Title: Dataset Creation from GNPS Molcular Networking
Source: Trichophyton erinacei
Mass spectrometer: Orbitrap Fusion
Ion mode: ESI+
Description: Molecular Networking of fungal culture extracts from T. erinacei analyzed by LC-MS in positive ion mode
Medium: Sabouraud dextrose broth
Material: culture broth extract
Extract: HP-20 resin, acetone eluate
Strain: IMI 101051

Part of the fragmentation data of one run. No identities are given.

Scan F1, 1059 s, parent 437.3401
M/Z       Height
-------------------
141.0520  8
158.9051  7
173.0631  10
187.0700  9
195.1070  7
201.1751  34
215.0791  9
255.2410  9
291.2060  12
297.1801  14
316.1690  8
345.2950  7
349.2110  11
351.2190  14
352.0491  12
379.2001  7
395.1620  6
396.2500  10
401.2800  14
402.6511  7
419.3300  100
420.3141  38

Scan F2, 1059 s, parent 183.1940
M/Z       Height
-------------------
69.9931   6
127.0971  14
138.1411  93
139.0871  8
155.1831  100
156.0711  14

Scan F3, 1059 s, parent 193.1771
M/Z       Height
-------------------
69.9980   15
71.0710   5
81.0220   5
87.0861   8
105.0811  31
107.0621  23
119.0360  5
132.9460  8
138.1580  7
147.0230  5
147.9030  5
150.0860  4
151.0800  10
152.1531  7
165.0491  14
166.1101  21
175.1831  100

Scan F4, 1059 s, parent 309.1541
M/Z       Height
-------------------
211.0980  7
238.1471  31
264.1001  8
266.1050  92
267.0951  14
280.1281  19
281.0790  65
281.9261  6
290.1880  14
291.1310  19
292.0560  19
294.1121  100
294.9891  6
299.2000  6

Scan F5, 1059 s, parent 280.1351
M/Z       Height
-------------------
168.0051  6
196.1041  12
214.0541  4
237.0731  100
238.0321  19
253.1041  9
255.0891  13
263.1351  12

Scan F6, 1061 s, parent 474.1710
M/Z       Height
-------------------
261.1190  6
281.0930  5
309.1051  33
310.1141  6
327.0531  15
426.1291  100
427.1460  30
428.1590  23
429.1451  9
437.3711  9
438.2990  6
455.3020  24
456.1460  54
457.1411  17

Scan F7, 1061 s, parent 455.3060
M/Z       Height
-------------------
199.1640  6
201.0671  6
215.1061  5
291.0680  14
309.1451  6
369.2020  6
419.2391  17
420.2700  6
426.1200  21
437.3621  100
438.2851  23

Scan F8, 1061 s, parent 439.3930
M/Z       Height
-------------------
155.0620  4
159.0781  9
171.0300  9
197.1330  6
199.2311  9
201.1980  26
213.2551  8
218.0010  4
229.0960  11
281.1200  10
292.9930  4
295.2580  5
297.3280  6
309.1920  7
311.2700  7
335.1301  5
352.1950  6
353.1700  16
403.2411  10
420.2780  5
421.2931  100
421.8981  9

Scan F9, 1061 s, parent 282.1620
M/Z       Height
-------------------
167.0991  32
168.0721  62
169.0611  39
170.0891  4
180.1151  93
181.1591  18
182.1100  50
183.1221  8
184.0340  9
194.1121  6
208.1291  4
226.1291  95
227.1540  13
236.1241  100
237.0861  22
254.1491  64
255.1541  14

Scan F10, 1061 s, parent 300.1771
M/Z       Height
-------------------
168.0141  6
185.0771  8
186.1001  5
198.0961  6
226.2141  6
236.0630  5
254.1471  100
255.1611  21
272.1400  8
282.1311  16

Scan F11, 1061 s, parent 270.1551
M/Z       Height
-------------------
155.0581  25
156.0411  12
168.0251  27
214.1120  71
215.0241  11
224.1481  100
225.1471  23
242.0981  6

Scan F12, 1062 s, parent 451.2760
M/Z       Height
-------------------
161.1241  5
245.2541  6
257.1640  6
259.1400  10
331.0970  8
353.2551  9
363.2660  7
365.1590  8
367.2211  6
379.3170  6
381.2371  16
405.1760  6
406.0570  13
407.0070  7
415.2980  11
416.1631  8
422.3321  6
423.2710  19
424.2071  9
432.2991  11
433.2470  100
434.1870  41

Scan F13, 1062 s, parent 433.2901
M/Z       Height
-------------------
153.0740  10
189.2021  11
225.1250  13
239.2490  10
243.1760  14
261.0961  13
264.9930  17
281.1981  24
295.1750  17
299.2511  19
329.3560  12
335.0951  17
349.1071  25
363.2350  22
373.2440  20
377.2161  16
387.2601  14
391.1981  32
392.1780  14
415.2551  100
416.2361  47
419.2960  10

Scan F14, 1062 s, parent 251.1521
M/Z       Height
-------------------
80.9670   9
83.0751   5
85.1181   9
87.0661   6
99.1351   49
117.1481  9
127.0240  5
141.1401  5
143.0581  30
155.0861  7
157.0871  75
175.1121  55
193.1841  12
215.2331  12
233.1321  100

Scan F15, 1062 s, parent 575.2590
M/Z       Height
-------------------
193.2071  14
233.1041  9
283.2731  10
309.0881  23
325.0721  28
343.0100  18
401.1311  23
443.1411  14
455.1971  10
457.2131  10
459.1731  15
499.2541  31
517.2531  59
518.1650  19
530.2391  17
531.2090  11
546.1180  17
547.1910  29
548.2391  21
556.2930  36
557.2090  100
558.2040  47

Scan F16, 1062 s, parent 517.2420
M/Z       Height
-------------------
157.1701  24
175.1271  18
225.1250  47
243.1091  10
255.2740  10
267.1161  15
269.0790  100
287.2930  14
293.0450  9
309.0170  23
325.0981  29
343.0890  92
344.1161  18
361.1130  15
400.9501  10
404.3300  10
443.1730  10
459.1320  43
460.0481  17
461.1521  8
489.3550  15
499.1911  49

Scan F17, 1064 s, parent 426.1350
M/Z       Height
-------------------
261.0280  8
263.0521  24
264.1160  4
281.1511  4
291.0780  100
292.0341  19
309.1271  12
380.1420  7
408.1240  24
409.0651  9

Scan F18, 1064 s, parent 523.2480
M/Z       Height
-------------------
255.1730  29
273.1381  100
274.1421  14
418.1270  5
504.0340  5
505.3071  6

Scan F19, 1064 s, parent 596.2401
M/Z       Height
-------------------
339.1620  15
381.1420  16
382.0521  11
442.1530  13
456.2731  25
471.2951  11
478.1371  13
483.1490  25
484.1450  17
497.2010  16
508.2851  31
541.2111  12
550.2081  23
551.1671  29
552.2080  11
560.2110  17
567.1680  16
568.2460  34
569.6331  19
577.2281  90
578.1680  100
579.2021  49

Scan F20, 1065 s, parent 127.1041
M/Z       Height
-------------------
70.1021   13
82.0331   44
99.1171   100

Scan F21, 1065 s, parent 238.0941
M/Z       Height
-------------------
167.0711  29
168.0110  4
185.0441  5
195.0811  100
196.0901  14
213.1371  13
221.0951  4

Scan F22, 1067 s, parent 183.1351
M/Z       Height
-------------------
127.1061  14
138.1511  83
139.1201  5
155.1110  100
156.0171  10

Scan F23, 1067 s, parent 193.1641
M/Z       Height
-------------------
69.9811   18
87.1071   8
95.0661   5
105.0681  31
107.1411  21
119.1591  14
133.0461  17
135.1060  8
138.1511  9
147.0271  4
151.0961  10
152.0020  13
164.0601  8
165.1520  15
166.1390  32
175.1241  100
176.0331  4

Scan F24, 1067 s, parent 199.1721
M/Z       Height
-------------------
67.9511   6
86.0501   100
115.1161  4
131.0201  8
136.1281  68
137.1511  6
143.0791  22
153.1071  52
154.0401  27
170.0601  10
171.1241  37
171.9901  12
181.1361  27

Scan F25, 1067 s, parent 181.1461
M/Z       Height
-------------------
68.0131   7
70.0681   13
86.1191   55
113.0911  16
136.0761  12
153.1051  100
154.0890  9
165.0461  23

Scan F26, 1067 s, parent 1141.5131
M/Z       Height
-------------------
601.3080  10
693.2991  4
769.3160  22
770.3730  8
824.3441  4
840.2770  6
882.4301  18
883.4310  7
953.4220  7
995.4230  14
996.4161  7
1010.4211 7
1012.4140 8
1013.4650 8
1028.3711 10
1029.3141 5
1105.4410 8
1106.4570 5
1113.5150 13
1114.4711 8
1123.4751 100
1124.4971 46

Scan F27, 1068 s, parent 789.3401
M/Z       Height
-------------------
431.2090  7
488.3281  8
489.3391  4
556.1971  6
573.3781  19
574.2031  9
601.2980  100
602.3660  37

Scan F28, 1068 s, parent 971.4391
M/Z       Height
-------------------
403.0380  4
523.2401  7
560.1820  4
599.1990  8
636.5591  7
670.3461  4
712.2990  5
785.4081  4
807.3721  7
825.3860  9
840.4460  15
841.2980  4
843.2110  5
858.3130  6
935.4720  9
943.4440  19
944.3231  12
953.4210  100
954.4501  33

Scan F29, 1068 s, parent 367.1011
M/Z       Height
-------------------
277.0521  100
278.0821  18
349.0570  31
350.0800  8

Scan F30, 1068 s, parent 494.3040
M/Z       Height
-------------------
377.2381  6
381.1610  6
419.7570  5
422.2980  6
440.2951  12
446.1891  8
448.1420  17
450.2100  19
451.3011  6
458.3631  44
459.4631  5
466.1131  19
467.2451  8
476.2951  100
477.2700  25

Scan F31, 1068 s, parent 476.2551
M/Z       Height
-------------------
317.0890  6
331.2590  10
345.1810  22
346.3310  10
359.1651  100
360.1620  28
422.2061  6
440.3980  21
458.4010  39

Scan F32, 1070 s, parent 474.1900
M/Z       Height
-------------------
261.1031  4
281.0670  4
309.0860  24
310.0521  5
327.1480  13
426.1201  100
427.1270  32
428.1381  22
429.1240  7
455.3181  9
456.1340  45
457.1010  15

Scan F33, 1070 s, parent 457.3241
M/Z       Height
-------------------
201.0540  5
263.9980  5
291.1911  8
292.0370  5
309.1320  5
310.9071  5
317.1660  5
353.3330  7
371.3231  6
410.3051  5
411.0660  7
420.3421  4
421.2341  25
426.1181  29
427.0861  19
428.2381  6
438.2480  13
439.3091  100
440.3121  9

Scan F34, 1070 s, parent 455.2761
M/Z       Height
-------------------
201.1811  5
209.1350  5
223.0780  4
225.1051  4
261.0540  5
263.0381  12
285.0820  7
291.1111  24
309.0880  9
357.3801  4
369.3311  9
410.2070  13
419.2810  14
424.2150  7
426.1370  56
427.9901  7
436.2531  9
437.2971  100
438.1630  16

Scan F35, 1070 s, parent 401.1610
M/Z       Height
-------------------
132.0251  36
146.1410  4
150.0501  16
171.9990  6
178.1270  5
222.9611  4
224.2071  5
225.1070  6
269.1471  7
309.1511  54
310.1461  8
325.0601  6
327.1880  21
328.1060  5
343.1250  100
344.0450  5
383.1290  8

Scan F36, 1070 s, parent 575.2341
M/Z       Height
-------------------
215.2440  12
343.0831  78
361.3491  13
401.1391  64
445.2491  16
459.1550  19
461.8591  13
463.1631  17
499.1190  14
517.1171  49
518.2170  14
528.2210  14
530.1501  15
531.3271  19
538.3271  14
539.1600  15
546.2120  21
547.1620  24
548.1631  20
556.2411  71
557.2230  100
558.2361  57

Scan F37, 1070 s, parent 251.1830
M/Z       Height
-------------------
85.0061   8
99.0651   26
117.1360  9
143.0700  29
155.0721  5
157.1130  61
175.0601  84
193.1151  8
215.1521  12
233.0511  100

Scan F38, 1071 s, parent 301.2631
M/Z       Height
-------------------
133.1121  23
145.0751  25
147.1450  26
159.0871  20
161.1471  18
173.1781  33
185.1521  26
187.1281  18
199.1741  26
201.1701  20
213.1051  24
215.2630  21
225.1781  42
227.1660  24
241.1761  37
243.2251  84
255.1581  42
265.2090  35
271.1941  25
273.1631  22
283.1741  100
284.1981  17

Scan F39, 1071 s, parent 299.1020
M/Z       Height
-------------------
239.0760  8
253.1181  5
255.0410  40
256.0161  9
267.0020  6
268.0431  8
269.1241  6
271.1551  11
281.1020  8
283.0980  30
284.1021  100
285.0530  20

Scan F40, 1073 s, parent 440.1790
M/Z       Height
-------------------
309.0630  24
310.0660  5
327.1021  10
346.1421  6
392.0951  100
393.1160  31
394.1880  36
395.2440  10
421.2581  10
422.1521  45
423.1380  14

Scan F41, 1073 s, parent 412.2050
M/Z       Height
-------------------
183.1571  4
257.0240  14
298.0131  9
299.2220  7
309.1431  14
326.0890  68
327.0581  30
344.0521  6
365.9310  5
370.1670  9
381.0751  6
383.0621  5
393.2220  13
394.1780  100
395.1190  33

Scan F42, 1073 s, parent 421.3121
M/Z       Height
-------------------
201.1571  5
260.9741  6
263.0430  7
277.1600  5
291.0741  44
300.9201  4
307.2021  4
309.0431  12
311.2200  6
335.3130  5
346.0641  4
347.2090  5
350.4011  5
376.2570  26
377.1241  5
392.1501  100
393.1971  10
394.1521  6
403.2771  23
404.0770  10

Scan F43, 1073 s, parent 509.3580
M/Z       Height
-------------------
211.1551  8
455.3620  14
473.3351  41
490.4471  7
491.3040  100
492.1851  5

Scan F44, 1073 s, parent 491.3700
M/Z       Height
-------------------
437.3101  11
455.2751  38
472.4151  6
473.3520  100
474.3551  5

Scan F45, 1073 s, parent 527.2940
M/Z       Height
-------------------
299.2060  7
367.0081  7
395.1990  10
413.0301  6
414.1171  7
415.0311  5
437.2760  5
455.2740  14
473.3501  61
480.1270  6
481.0331  10
482.1011  6
483.0611  6
490.2681  11
491.3770  99
492.3841  4
498.4380  7
499.2961  15
500.1821  6
508.2771  34
509.2721  100
510.2731  22

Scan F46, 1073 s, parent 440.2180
M/Z       Height
-------------------
261.0461  4
309.1311  18
327.1180  11
328.0361  5
392.1151  100
393.1291  31
394.1930  33
395.2470  6
422.1530  44
423.1640  11

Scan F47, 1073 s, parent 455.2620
M/Z       Height
-------------------
163.0751  4
291.1451  5
297.2610  6
309.1251  7
351.1290  8
357.1460  4
369.3820  7
408.1880  21
409.1351  15
410.0560  5
411.0561  4
418.3631  6
419.2841  11
426.1291  26
427.1521  17
436.2200  16
437.2881  100

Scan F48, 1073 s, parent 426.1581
M/Z       Height
-------------------
233.1251  10
261.0430  34
263.1931  20
279.0161  10
291.0690  100
292.1041  17
307.0981  6
309.1411  5
380.1281  17
407.2161  13
408.0710  39
409.1300  7
410.1260  5

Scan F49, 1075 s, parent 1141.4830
M/Z       Height
-------------------
601.3260  11
711.2820  7
712.3530  7
769.2910  19
770.2880  6
842.3171  6
882.4040  15
883.4510  7
900.4341  8
953.4001  8
994.3830  8
995.4070  13
996.3450  8
1010.3970 8
1012.4861 7
1013.4320 7
1028.4651 13
1105.4711 7
1113.4440 15
1114.4661 7
1123.4460 100
1124.5121 49

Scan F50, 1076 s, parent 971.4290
M/Z       Height
-------------------
478.2081  7
560.0820  8
610.0330  5
618.2330  5
654.1550  6
667.3630  7
671.3920  7
712.2671  21
727.3100  7
785.4901  6
795.3210  8
825.4481  15
840.1530  9
880.2921  6
883.3280  5
901.4821  5
914.5720  6
935.3270  12
943.3771  13
944.6630  4
953.4210  100
954.5051  54

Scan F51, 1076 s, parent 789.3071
M/Z       Height
-------------------
431.1010  5
573.3060  19
574.2720  14
601.3391  100
602.3230  22
603.3151  6

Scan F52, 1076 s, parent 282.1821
M/Z       Height
-------------------
167.1521  28
168.1751  41
169.0991  33
180.1191  72
181.0851  15
182.1660  38
183.0611  5
184.0211  6
194.1201  5
226.1470  100
227.0511  21
236.1461  83
237.1181  16
254.1930  36
255.1871  11

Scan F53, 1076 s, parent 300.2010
M/Z       Height
-------------------
168.0781  8
185.0830  8
186.1111  5
198.1091  8
226.1151  5
254.1311  100
255.0560  23
272.1890  7
282.1880  11

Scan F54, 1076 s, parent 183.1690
M/Z       Height
-------------------
69.9270   6
127.0731  12
138.1331  91
139.0811  8
155.0991  100
156.0541  8

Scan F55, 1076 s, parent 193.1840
M/Z       Height
-------------------
69.9971   21
105.1291  35
107.0331  27
109.1001  9
110.0750  5
119.0211  8
133.1591  19
134.9601  5
135.9580  5
137.0780  10
138.0130  6
149.1271  4
150.9701  22
152.0320  13
164.1461  9
165.1751  27
166.0971  37
175.1491  100
176.1921  12
179.1481  8

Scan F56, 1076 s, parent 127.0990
M/Z       Height
-------------------
70.0301   15
82.0931   43
99.0751   100

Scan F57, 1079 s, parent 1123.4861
M/Z       Height
-------------------
431.2021  10
452.1891  15
488.2691  26
523.2551  28
573.1980  20
574.3221  7
601.2930  68
602.2240  21
693.3231  17
729.3240  9
812.0781  6
840.2921  49
841.3071  17
952.3481  6
953.3691  63
954.3860  14
1010.3821 100
1011.4480 26
1095.3301 7
1096.3590 7
1105.4771 14
1106.5961 9

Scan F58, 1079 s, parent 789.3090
M/Z       Height
-------------------
573.2321  25
574.3630  11
601.2930  100
602.3110  29

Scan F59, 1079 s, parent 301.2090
M/Z       Height
-------------------
145.0971  13
159.1871  13
171.0631  14
173.1081  32
175.1680  12
199.1401  14
215.1951  15
225.1140  12
227.1501  14
241.1821  21
243.1661  34
244.1581  29
245.1641  15
255.1641  36
265.1741  20
271.1301  19
272.0961  16
273.1390  30
274.1431  14
282.2220  15
283.1690  100
284.1021  21

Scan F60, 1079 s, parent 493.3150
M/Z       Height
-------------------
378.2160  5
380.2650  4
421.3551  8
438.2831  6
439.3441  19
446.1851  11
447.1110  7
449.1000  12
450.0091  5
456.3660  18
457.3470  58
465.1880  9
466.3481  4
474.3161  57
475.3310  100
476.2171  30

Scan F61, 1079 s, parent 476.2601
M/Z       Height
-------------------
299.3011  6
303.1190  4
317.1770  14
327.2021  4
331.2291  8
345.2120  100
346.1290  22
359.2191  74
360.2220  13
421.3481  4
422.4151  4
439.3591  30
440.2720  13
457.3251  72
458.3661  39

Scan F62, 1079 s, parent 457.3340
M/Z       Height
-------------------
201.2460  4
287.1711  5
299.1980  7
317.2570  4
327.2090  4
341.3891  4
371.2451  5
421.3151  31
438.3260  16
439.3281  100
440.3311  19

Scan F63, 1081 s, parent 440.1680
M/Z       Height
-------------------
309.0901  18
310.0720  4
327.1431  9
346.1511  5
392.1530  100
393.1310  26
394.1410  37
395.1470  9
421.3220  6
422.1870  41
423.2130  11
